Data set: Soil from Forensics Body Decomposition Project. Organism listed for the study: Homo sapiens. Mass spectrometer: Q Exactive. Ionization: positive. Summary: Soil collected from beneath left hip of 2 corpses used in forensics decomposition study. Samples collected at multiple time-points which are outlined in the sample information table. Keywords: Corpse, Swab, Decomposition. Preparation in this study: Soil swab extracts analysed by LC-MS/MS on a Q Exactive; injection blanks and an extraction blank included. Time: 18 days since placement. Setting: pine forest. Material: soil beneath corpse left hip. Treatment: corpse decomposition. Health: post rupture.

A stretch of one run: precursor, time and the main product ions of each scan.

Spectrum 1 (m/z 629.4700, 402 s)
89.0609 4
95.0868 2
130.1602 3
175.8098 2
265.1923 15
291.1954 6
317.2126 8
318.2148 2
319.2298 3
349.2414 2
373.2437 2
393.4337 2
629.4744 100

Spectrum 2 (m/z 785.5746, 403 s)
95.9516 1
99.0545 1
109.1027 1
213.0085 4
214.9888 1
228.9836 2
229.0049 11
231.0005 1
232.9971 2
247.0154 5
604.5944 2
728.2479 2
769.4677 2
785.5756 100

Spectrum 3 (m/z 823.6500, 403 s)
86.0021 2
125.0336 2
130.1031 2
167.8050 2
178.9623 2
217.7660 2
271.1312 2
410.2460 2
520.7430 2
528.9174 2
634.6424 2
786.6791 2
823.6438 100

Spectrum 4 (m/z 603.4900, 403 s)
81.0710 2
85.1026 2
95.0867 2
97.1030 2
130.1590 18
160.0026 2
216.0192 2
263.1664 3
293.2117 2
303.2326 3
319.2286 12
320.2337 9
321.2393 36
322.2455 4
436.2537 7
480.3315 2
585.4956 9
603.4939 100

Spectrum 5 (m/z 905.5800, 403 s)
91.0588 7
149.0466 1
167.0555 4
221.0872 1
225.0270 1
225.0467 3
239.0952 6
285.0143 4
299.0670 5
300.0654 1
306.7045 1
355.0689 6
356.0765 1
359.0352 6
360.0361 1
429.0867 5
430.0942 1
905.5801 100

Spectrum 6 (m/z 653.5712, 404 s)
153.0053 5
155.0189 7
167.0190 11
169.0346 14
171.0138 29
185.0295 56
186.0297 5
653.5714 100

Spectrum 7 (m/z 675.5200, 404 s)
81.0713 2
83.0865 2
95.0868 4
142.9765 2
200.2392 4
204.1689 2
211.0608 3
226.9024 4
255.2355 2
295.2101 6
313.2246 12
334.0742 2
363.8815 2
393.2605 32
394.2722 10
433.2974 3
559.3995 18
560.4085 8
675.5173 100

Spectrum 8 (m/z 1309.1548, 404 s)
665.5692 100
666.5714 69
667.5717 24

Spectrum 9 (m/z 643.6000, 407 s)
85.1026 35
89.0602 50
98.9846 100
110.0925 7
123.8722 6
133.0874 9
171.0166 58
172.0150 8
173.0150 8
200.2392 13
239.7747 7
240.7420 6
361.2347 8
392.3145 8
554.9250 7
643.6006 12

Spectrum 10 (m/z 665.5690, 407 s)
153.0032 11
155.0190 21
171.0138 100
391.3054 22
407.3011 5
643.5870 19
644.5876 5
665.5692 77

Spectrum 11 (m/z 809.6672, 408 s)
809.6653 100

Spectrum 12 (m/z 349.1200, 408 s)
85.1026 25
89.0602 74
99.1179 6
130.1603 7
133.0872 19
151.0964 87
173.0684 100
174.0743 7
179.0929 14
197.0400 6
304.2639 11
305.2729 26

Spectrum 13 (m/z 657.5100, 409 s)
85.1021 1
89.0610 6
119.0867 1
133.0874 2
200.2396 4
277.0230 1
336.2119 2
415.3250 1
517.3938 1
657.5051 100

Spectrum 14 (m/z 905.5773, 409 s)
91.0589 4
149.0460 1
167.0576 3
226.0455 1
237.8968 1
239.0990 4
285.0133 1
299.0336 1
299.0675 3
344.9805 1
355.0758 3
356.0763 1
359.0344 4
429.0945 1
480.0524 1
526.0441 1
538.5399 1
878.8829 1
905.5807 100

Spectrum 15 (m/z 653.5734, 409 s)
153.0054 6
155.0196 11
167.0215 12
169.0346 16
171.0138 38
172.0157 3
185.0295 66
186.0331 8
323.2996 5
653.5718 100

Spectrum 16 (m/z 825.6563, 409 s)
91.9282 2
105.9498 1
200.2380 4
616.1422 2
623.2554 2
674.0526 2
825.6570 100

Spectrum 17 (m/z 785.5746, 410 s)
124.0882 2
229.0050 9
230.0042 2
247.0154 2
260.2723 1
785.5754 100

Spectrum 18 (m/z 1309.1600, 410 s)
665.5688 100
666.5719 71
667.5713 20

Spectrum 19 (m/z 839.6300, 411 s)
84.9649 2
117.1272 3
434.8049 3
508.5776 3
551.2306 3
745.1906 4
839.6381 100

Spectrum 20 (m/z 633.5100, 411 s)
90.9779 3
200.2372 38
633.5060 100

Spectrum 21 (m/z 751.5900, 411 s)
237.3005 3
335.2286 3
440.2775 3
751.5878 100

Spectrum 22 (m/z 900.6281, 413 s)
91.0584 4
147.1217 20
197.0136 6
213.0098 14
214.9889 17
217.2013 6
229.0049 44
230.0035 5
232.9992 7
240.9863 5
247.0146 7
254.9642 5
267.0930 7
281.1104 19
283.0882 8
299.0820 5
325.0816 16
326.0844 4
340.0991 4
409.1765 12
433.2982 100
434.3001 37
435.3088 4
447.3512 5
510.3066 5
579.3851 14
580.3851 5
601.9511 4

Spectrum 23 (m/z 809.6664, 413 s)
809.6652 100

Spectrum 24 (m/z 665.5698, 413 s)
153.0032 12
155.0189 23
171.0138 100
172.0135 4
391.3052 17
643.5872 13
665.5690 72

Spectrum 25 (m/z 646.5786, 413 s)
85.1025 4
98.9846 55
179.9947 4
200.2374 100
201.2422 10
283.2686 5
283.8370 5

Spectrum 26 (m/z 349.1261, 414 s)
85.1023 2
89.0611 7
133.0875 2
151.0985 6
173.0684 13
174.0729 1
179.0935 1
199.0496 1
304.2654 1
305.2723 1
349.1268 100

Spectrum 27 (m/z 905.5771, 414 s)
91.0588 3
131.9959 1
167.0570 1
204.2251 1
225.0450 1
239.0988 3
299.0668 3
355.0761 3
359.0350 3
370.3199 1
377.1548 1
429.0930 1
430.0878 1
707.2362 1
905.5806 100

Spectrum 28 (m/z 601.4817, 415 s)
229.0050 3
319.2237 37
320.2332 7
321.2431 2
601.4791 100

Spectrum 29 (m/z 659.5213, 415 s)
130.1606 2
153.0033 3
155.0212 4
171.0163 17
200.2395 1
224.0854 2
321.2399 4
322.2461 1
336.2069 10
337.2155 3
339.2960 2
377.2740 3
391.3058 4
407.3053 1
643.5877 6
659.5216 100

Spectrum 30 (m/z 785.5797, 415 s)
83.0868 1
90.9480 1
91.9282 1
124.0880 1
153.9190 1
213.0098 2
229.0048 7
247.0148 1
487.0829 1
643.7582 1
785.5742 100
